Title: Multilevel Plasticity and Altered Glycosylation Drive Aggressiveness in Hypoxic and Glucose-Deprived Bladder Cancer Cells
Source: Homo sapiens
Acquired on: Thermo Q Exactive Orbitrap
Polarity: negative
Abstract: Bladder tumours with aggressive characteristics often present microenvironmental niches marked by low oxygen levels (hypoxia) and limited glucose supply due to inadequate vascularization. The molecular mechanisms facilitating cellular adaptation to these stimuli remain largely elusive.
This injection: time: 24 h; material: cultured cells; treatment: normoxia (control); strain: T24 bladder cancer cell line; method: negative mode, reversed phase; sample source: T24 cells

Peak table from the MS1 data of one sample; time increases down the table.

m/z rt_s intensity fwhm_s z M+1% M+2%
339.899 67 1.5e5 12 - - -
180.930 67 1.3e5 10 - - -
222.850 67 1.1e5 12 - - -
217.902 67 1.0e5 9 - - -
218.932 67 7.9e4 13 - - -
221.835 68 5.6e5 28 - - -
181.839 68 4.2e5 13 - - -
303.922 68 1.8e5 12 - - -
220.854 68 1.6e5 13 - - -
305.919 68 1.4e5 9 - - -
215.905 68 1.4e5 10 - - -
203.869 68 1.1e5 9 - - -
175.849 68 1.1e5 10 - - -
207.845 68 8.6e4 8 - - -
135.920 68 8.6e4 10 - - -
96.995 68 7.2e4 8 - - -
270.912 68 7.2e4 10 - - -
151.896 68 6.8e4 8 - - -
203.844 69 6.7e5 10 - - -
165.843 69 4.1e5 10 - - -
184.944 69 3.9e5 22 - - -
223.832 69 3.1e5 26 - - -
181.947 69 2.5e5 18 - - -
143.883 69 2.2e5 9 - - -
206.840 69 2.0e5 10 - - -
202.910 69 1.6e5 22 - - -
145.880 69 1.3e5 8 - - -
232.915 69 1.2e5 10 - - -
129.867 69 1.2e5 18 - - -
319.812 69 1.2e5 12 - - -
221.826 69 9.3e4 10 - - -
123.877 69 8.8e4 9 - - -
184.870 69 6.3e4 12 - - -
156.895 71 4.2e5 18 - - -
231.864 71 3.5e5 10 - - -
128.959 71 2.1e5 12 - - -
129.975 71 1.7e5 12 - - -
169.874 71 1.7e5 14 - - -
169.907 71 1.6e5 9 - - -
213.873 71 1.4e5 8 - - -
